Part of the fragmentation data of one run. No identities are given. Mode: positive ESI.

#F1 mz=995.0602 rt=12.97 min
922.0065/100
923.0169/27
789.9943/17
765.7170/11
285.0865/10
680.7849/10
734.9332/9
680.9446/8
784.2347/8
924.0103/7
923.2062/7
700.0677/6
782.6983/6
923.9213/6
309.3823/6
680.9033/5
794.6767/5
666.5754/5
810.0168/5
864.4268/4
687.7843/3
865.0542/3
791.0023/3

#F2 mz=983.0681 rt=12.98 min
922.0090/100
923.0223/34
943.9836/14
811.5948/6
698.2082/5
922.1419/5
816.6702/5
726.2962/5
395.0564/4
909.7644/4
945.0482/4
780.7147/4
706.8902/3
944.1439/3
598.7970/3
944.0450/3
783.8756/3
720.0330/3
799.9602/3
692.5867/3
747.0837/3
240.1445/3
753.5154/3
881.9626/3
809.6932/2
566.9474/2
948.2868/2
804.8192/2
663.8184/2
688.9764/2
780.8152/2
773.0325/2
825.5966/2
834.9385/2
576.9086/2
722.0506/2

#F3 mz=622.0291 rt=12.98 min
622.0296/100
329.9566/17
540.0151/13
401.0953/12
472.0062/12
416.9546/10
477.9853/10
413.9818/9
471.4010/8
515.2000/8
337.8187/8
352.9782/7
300.9988/7
561.1083/7
270.9810/6
386.0633/6
399.9915/6
432.7455/5
292.9254/5
541.0132/5
460.9518/5
323.1747/5

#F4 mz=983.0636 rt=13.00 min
922.0148/100
923.0193/34
943.9779/20
945.0577/8
663.7711/8
517.7894/7
753.8067/7
682.1378/7
747.4547/7
633.8339/7
789.9909/6
922.1044/6
842.7133/6
837.1732/6
776.9840/5
944.1198/5
922.8054/5
915.9421/5
751.8933/4
750.6157/4
853.6865/4
944.9868/4
775.1570/4
674.8302/4
671.8519/3
690.2996/3
835.5334/3
927.1051/3

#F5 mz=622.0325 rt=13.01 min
622.0319/100
341.2474/17
540.0084/16
206.9956/14
450.9359/14
484.2986/13
477.9785/13
482.7893/13
494.8713/12
454.0504/10
305.0765/10
466.8695/10
585.0117/10
593.2316/9

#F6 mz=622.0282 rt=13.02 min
622.0297/100
395.4557/11
289.9397/10
292.0472/9
417.9884/9
469.7853/8
514.9134/7
482.7983/7
295.1296/7
368.0982/7
514.7265/7
498.6558/6
422.4975/6
409.0830/6
548.9321/6
366.2575/6
446.7576/5
558.0163/5
494.8367/5
467.8296/4
462.7397/4
561.7761/4
231.9128/4
457.1427/3
540.0104/3
366.8952/3
415.0624/3
445.1441/3

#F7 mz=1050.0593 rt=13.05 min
922.0175/100
1011.8993/45
473.3675/24
1048.0015/20
674.7728/20
1005.9768/19
789.9750/18
923.0316/18
933.9153/18
868.6612/16
611.7716/16
1047.9055/15
720.7872/14
881.9404/14
533.5051/14
808.7695/13
655.8934/13
502.9291/12
692.0799/12
1012.8870/12
524.8688/12
790.6862/12
998.8895/12
944.0090/11
846.0575/11
1006.1692/11
924.0421/11
1006.9598/11
1029.9275/11
941.5451/10
692.7299/10
959.9333/10
1027.9332/9
923.8979/9
863.9931/9
839.6349/8

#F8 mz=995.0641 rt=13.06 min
922.0117/100
923.0453/25
923.0055/22
470.4680/17
721.6982/16
923.2577/15
789.9955/15
445.9486/14
922.1390/13
527.9799/13
519.9861/11
832.5527/11
747.8124/10
757.4615/10
427.0645/8
708.8483/8
750.6728/7
921.9426/7
678.6637/6
561.6753/5

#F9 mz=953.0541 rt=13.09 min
922.0015/100
923.9997/25
481.0029/23
901.9880/20
498.4721/19
412.4307/18
498.5100/18
484.9530/16
737.6786/16
766.9192/16
555.0327/14
711.7499/14
579.0938/13
790.0494/13
883.7450/13
770.8309/13
923.0536/12
761.7479/11
516.9653/11
830.1184/11
389.9579/10
923.0139/9
409.0409/8
872.0493/8
882.9626/5

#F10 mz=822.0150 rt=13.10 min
822.0126/100
301.8943/19
492.9175/16
443.9615/15
777.0424/15
382.8257/14
687.9296/14
581.3255/14
470.8701/13
423.0107/12
690.0333/10
517.6818/9
662.8585/8
527.1412/8
603.7947/7

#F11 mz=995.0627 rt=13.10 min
922.0132/100
923.0112/28
722.4471/15
413.4279/14
790.9827/12
499.4353/12
919.7646/12
635.9320/12
882.0020/12
509.0349/11
674.8689/11
713.7235/11
857.8995/10
859.1995/9
442.8200/9
550.0733/9
564.7681/9
693.6913/9
538.8408/9
768.0266/8
531.9562/8
939.1225/8
640.7957/8
805.8784/8
706.6856/7
741.8212/6
726.8712/6
802.6867/6
806.5948/6
570.9629/5
424.8819/5
376.0287/4

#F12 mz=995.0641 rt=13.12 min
922.0034/100
923.0233/28
533.5265/17
427.8219/15
618.8117/14
365.0034/10
652.7537/10
698.7610/9
939.3398/9
549.0599/9
802.0071/9
114.0625/9
915.9561/9
635.0848/8
606.5049/7
808.6655/7
764.8197/7
719.8038/6
845.8542/6
832.0759/4

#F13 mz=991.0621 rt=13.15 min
922.0097/100
271.0659/25
454.4256/22
966.9788/19
395.0831/16
968.1107/14
760.6807/14
761.6685/14
528.9829/12
923.0198/12
741.6478/12
926.6303/11
671.8516/11
716.7060/11
809.0181/11
711.7441/10
456.9357/8
953.0002/8
533.5164/8
688.9546/8
864.8685/8
725.6190/8
813.5963/7
429.9421/7
745.6222/7
896.9365/6
706.0524/6

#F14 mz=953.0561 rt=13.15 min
922.0031/100
582.0013/17
923.0214/15
480.4919/15
656.2559/14
891.8000/14
630.6308/13
720.6783/11
851.9862/11
481.5151/11
845.9608/11
677.9879/10
608.8577/9
542.9379/9
580.6971/9
758.3207/9
941.9968/8
887.8314/8
727.0468/7
741.9980/7
762.8267/7
881.9213/7
827.2261/7
511.7464/6
790.0163/6
670.7738/5
421.0249/5
719.8976/4
789.8844/3
903.0018/3

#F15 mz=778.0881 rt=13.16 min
693.9962/100
672.1458/14
695.0015/14
407.0139/13
327.1966/12
505.4600/11
516.0776/11
239.1024/9
480.8201/9
627.8422/9
624.6492/8
576.7220/8
241.1574/8
553.9438/8
631.1586/8
419.9381/7
748.9648/7
608.9567/7
597.7767/6
461.7867/6
546.8184/6
547.8857/5
676.0940/4
680.9407/4
453.9278/4
394.3166/3
502.7909/3

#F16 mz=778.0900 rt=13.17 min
693.9881/100
481.0395/17
291.9702/15
548.4590/13
660.7487/12
550.7899/12
457.7206/12
440.9806/11
623.8286/11
301.9400/10
561.9735/10
579.9828/10
696.0080/9
690.9462/8
237.0307/7
490.9247/6
735.5666/5

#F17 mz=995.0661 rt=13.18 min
922.0096/100
923.0089/34
402.9002/15
441.9030/13
619.5270/13
338.9047/12
849.5258/12
472.7860/10
774.8071/9
840.0828/9
884.9032/9
670.7177/9
936.4257/9
760.9972/8
739.8064/8
703.3415/7
866.8747/7
881.8154/7
924.1905/7
642.7877/7
733.9296/7
809.6644/7
650.7766/6
902.0011/6
884.0211/6
846.9358/6
851.8262/6
922.1439/6
789.9869/5
881.8763/5
592.0107/5
723.3026/5
800.6666/4

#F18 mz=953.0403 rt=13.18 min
922.0142/100
923.0318/24
328.9394/10
924.0057/10
424.4650/9
793.0742/9
847.6689/9
698.8984/8
691.8574/8
902.0544/8
668.8818/8
486.8905/7
715.0498/7
811.7184/7
791.0159/7
658.9672/7
617.0685/7
791.5512/7
902.0028/6
400.9364/6
589.1725/6
785.6236/6
560.8783/6
911.3184/6
674.8368/5
737.0330/4
765.6960/4
798.6993/4

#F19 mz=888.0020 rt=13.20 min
843.9834/100
687.6788/13
687.7569/11
666.8071/11
412.9294/11
628.6567/11
835.5085/11
516.7811/10
605.7788/9
799.8207/9
627.0394/9
227.0383/9
624.9122/9
822.0352/9
661.6466/8
672.7479/8
760.2198/7
845.9518/7
684.9262/5
761.0720/5
793.8737/4

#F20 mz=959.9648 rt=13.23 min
958.0032/100
810.8760/12
317.9750/11
425.0547/11
610.3356/10
958.1168/10
821.0691/10
759.3267/10
940.9751/10
630.9203/9
723.2108/9
763.9559/8
714.9333/8
597.7285/7
654.0308/6
732.9359/6
826.0812/6
820.7953/6
623.8152/6
817.9107/6
759.7279/5
638.6604/5
785.9319/5
631.8941/5
767.6342/4
957.9067/4
644.1348/4
835.8815/4
684.6480/4
785.6974/3
442.2038/3
681.7715/3

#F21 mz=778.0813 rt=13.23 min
693.9878/100
295.2374/13
733.9534/10
248.9070/10
523.9660/9
694.9658/9
449.0340/8
493.9035/8
384.9341/8
546.9657/7
561.9802/7
613.7055/7
738.7780/7
621.7549/6
370.4095/6
413.0245/4

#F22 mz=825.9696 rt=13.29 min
825.9681/100
823.0055/8
693.9403/6
632.6550/5
436.8808/5
247.9278/5
572.9821/4
312.9793/4
526.7708/4
823.2332/3
694.0081/3
822.0206/3
586.7754/3
551.6145/3
458.8104/3
580.1727/2
724.8358/2
650.6609/2
690.9462/2
646.6501/2
726.0746/2
581.9159/2
649.1690/2
695.9013/1
633.2924/1
822.8591/1

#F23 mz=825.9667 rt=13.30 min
825.9617/100
822.0051/11
693.9449/7
653.0903/6
785.9095/4
659.8422/3
420.8972/3
618.9545/3
575.7549/3
515.8892/3
708.7195/3
574.9749/3
495.1729/3
355.3320/2
636.8361/2
495.8571/2
685.0844/2
706.1708/2
695.9449/2
820.1736/2
636.7178/2
809.0554/1
693.9988/1

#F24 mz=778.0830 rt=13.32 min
693.9843/100
695.0115/16
413.7903/14
411.0664/12
495.8358/12
611.9321/11
641.8318/10
733.9603/10
414.2789/10
669.0319/10
591.7472/9
655.7280/9
422.9902/9
530.1472/9
432.8892/8
694.1644/8
586.3286/8
596.7999/8
469.8360/8
611.0663/8
736.0543/7
529.0203/7
610.8264/7
557.7454/6
655.3708/6
430.6982/6
347.9158/6
542.9291/4

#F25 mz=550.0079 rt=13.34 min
320.0429/100
248.0849/67
394.8293/67
384.4543/66
355.0634/65
312.9758/62
380.9214/62
440.4691/62
400.9258/61
472.8409/61
441.5014/58
533.0039/54
545.9871/54
293.1383/53
298.9071/47
376.2222/47
386.8917/46
431.9420/44
496.8725/41
333.0905/39
387.0540/38
495.8831/36

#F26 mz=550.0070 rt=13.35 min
305.2108/100
424.4828/100
503.1420/92
360.9356/85
490.8042/85
312.9509/84
529.9826/83
307.0410/72
425.0116/72
372.8965/64
248.9092/62
391.3695/62
426.9892/61
388.7594/57
524.9812/55
411.7951/50
247.0304/45

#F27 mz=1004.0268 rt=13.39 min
943.9866/100
944.9775/28
922.0078/24
386.7940/14
384.9607/12
684.7271/12
746.3917/11
215.0393/11
946.0157/11
915.9467/10
482.3668/10
825.1722/10
553.9833/10
811.7094/10
516.9153/10
924.0254/9
826.7513/8
840.6198/8
681.7745/8
943.6588/8
659.6630/7
808.1465/7
311.1846/7
860.2256/7
677.6501/6
881.9645/6
613.7490/6
945.0416/6
460.8669/5

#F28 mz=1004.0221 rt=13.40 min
943.9887/100
922.0125/34
944.9801/16
233.0784/11
652.9918/11
491.3470/9
872.0057/7
538.5004/7
854.9480/7
947.6396/6
928.6137/6
407.9932/5
933.7362/5
946.0022/5
493.9983/5
923.0351/5
745.8883/5
980.1690/4
680.7173/4
849.0060/3
945.2130/3

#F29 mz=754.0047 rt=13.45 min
711.9555/100
712.9507/39
713.9484/27
575.8939/9
190.0712/8
465.0936/7
648.9418/7
677.1876/6
618.6206/6
444.8568/5
582.8905/5
515.9567/5
439.1100/5
618.8801/5
474.8054/5
579.9137/4
395.0012/4
564.8106/4
598.9550/4
559.9440/3
364.9565/3
714.9625/3
709.0427/3
734.8213/2
572.7625/2

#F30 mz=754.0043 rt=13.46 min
711.9632/100
713.9526/34
712.9564/18
579.9289/11
549.1774/8
713.0126/8
460.8104/6
513.8336/6
614.1167/6
624.2322/6
538.2564/5
501.3425/5
431.9442/5
552.8666/5
507.2726/5
715.9577/5
709.9888/4
375.9050/4
714.9800/4
594.6215/4
544.8137/4
546.0068/4
462.8168/4
633.2281/3
582.9823/3
664.7139/3
716.2958/2

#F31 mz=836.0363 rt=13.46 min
808.0091/100
646.3400/20
820.9139/19
551.4980/17
672.9232/16
437.0185/15
808.9994/15
463.9460/13
355.0710/13
693.9377/13
695.9498/12
572.0132/10
834.0637/10
530.8399/9
717.0549/8
446.8309/8
437.0828/7
346.9657/7

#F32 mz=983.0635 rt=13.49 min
922.0140/100
923.0113/47
480.3879/12
702.2270/10
748.9224/9
494.7128/9
847.9294/9
746.9697/8
660.6922/8
685.9126/8
655.7153/8
936.0511/7
780.6571/7
665.6815/7
423.1674/7
820.7767/7
778.8876/7
833.8575/7
693.8377/7
231.0318/6
380.9542/6
698.3683/6
943.9776/6
384.8914/6
664.6880/5
660.8912/5
786.7627/5
790.0111/5
979.4946/5
800.6121/5
717.1751/4
757.6925/4
657.8666/4
854.6447/4
701.8347/4
617.9341/4

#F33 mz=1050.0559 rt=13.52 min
922.0117/100
1005.9661/46
1047.9991/31
1011.9252/26
1029.9214/24
601.0294/17
664.8109/16
923.0154/16
549.1384/15
692.0233/15
591.7034/14
806.8909/14
1006.9447/14
1023.9745/14
789.9983/13
1008.9810/13
702.7980/13
863.9369/13
1012.9058/12
446.8182/12
1013.9186/12
945.0213/12
988.9783/11
680.7463/11
691.1594/11
642.9396/10
1031.9194/10
672.7013/10
1011.7594/10
927.6766/10
997.9677/10
1007.0030/10
822.5398/9
1027.9946/9
611.7226/9
648.7929/9

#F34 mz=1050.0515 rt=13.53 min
922.0013/100
1047.9161/39
1011.9007/34
1029.9183/23
1023.9600/21
536.8038/18
725.7012/18
923.0430/18
1048.0699/17
469.0147/16
658.6394/15
520.8682/15
653.9566/14
533.5145/13
997.9524/13
731.9128/12
1048.0007/12
813.8298/12
1010.9113/12
861.1487/12
862.6978/12
620.7238/12
633.8040/12
679.9735/11
1005.9579/11
943.9962/11
483.4468/10
767.9310/10
1012.0669/10
495.8257/9
977.9875/9
924.0524/9
665.8765/9
799.9719/8
847.1320/8
1032.9008/8

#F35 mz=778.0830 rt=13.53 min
693.9843/100
561.9729/17
247.0865/16
694.0968/14
615.8374/14
597.2601/13
607.9691/11
697.8854/11
731.2925/10
479.9185/10
430.7761/10
472.9533/9
642.6736/9
544.7898/9
546.0248/9
407.9856/9
581.9747/9
494.9128/8
694.9938/8
648.8508/8
635.0831/7
494.9877/7
674.6458/7
478.7526/6
694.1599/6
697.1385/6
442.4896/6
526.0042/6
575.7225/5

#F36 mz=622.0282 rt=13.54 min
622.0277/100
540.0083/18
476.0087/14
292.0038/9
513.0506/7
222.9863/7
531.9657/7
533.7593/6
218.8685/6
368.9308/5
423.9474/5
453.0380/5
558.0106/4
477.9812/3

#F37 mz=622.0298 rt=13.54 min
622.0272/100
477.9926/15
291.9447/12
558.0370/7
326.8569/7
341.1023/7
415.9776/6
433.9404/6
314.8523/6
359.8843/6
413.9606/5
351.9648/5
232.0916/5
477.0015/5
326.0880/5
186.9604/4
451.8234/4
494.8092/4
602.0056/4
540.0045/3
425.9059/3

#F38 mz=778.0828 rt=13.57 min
693.9969/100
695.0013/28
683.7319/18
732.9533/13
695.9930/12
568.8599/12
610.9131/10
410.8799/10
592.9152/9
450.9043/9
562.9775/9
635.9558/8
677.9145/8
483.8831/8
401.9773/8
548.0504/8
645.1751/8
549.2791/7
460.9617/7
509.6984/7
465.9671/6
438.0193/6
603.7255/6
650.6533/6
498.8317/5
534.9662/5
662.0195/5
413.1997/5
357.9378/5
505.4594/5
668.7953/4
418.7252/4
346.8950/4
481.8329/3
615.6906/3

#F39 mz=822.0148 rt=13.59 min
822.0173/100
551.7961/12
464.9436/11
430.9529/10
508.8304/9
300.9345/9
470.8583/9
712.0632/8
625.1262/8
544.8934/8
529.9479/8
608.9918/8
261.9906/7
476.9138/7
525.0047/7
500.7209/7
581.9384/6
658.6804/6
693.9609/6
477.2300/6
343.0287/6
396.8864/5
672.8378/5
680.1509/5
472.9474/5
650.6941/4
495.9532/4
650.7537/4

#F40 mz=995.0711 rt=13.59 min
922.0134/100
725.3888/20
593.1721/19
730.8129/18
659.1383/18
720.7804/17
923.0223/16
653.1226/16
740.6397/15
793.4285/14
861.5587/12
760.3978/11
591.9840/10
643.0134/10
831.0172/10
514.8113/9
481.9706/9
919.1196/8
924.0166/7
647.8232/7
733.7730/7
831.3159/7
934.9891/7
839.6572/6
734.5797/6
614.8671/5
710.5461/5
923.7040/5

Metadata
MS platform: maXis
This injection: run type: blank; method: C18 reversed phase, ESI, maXis Q-TOF
Project: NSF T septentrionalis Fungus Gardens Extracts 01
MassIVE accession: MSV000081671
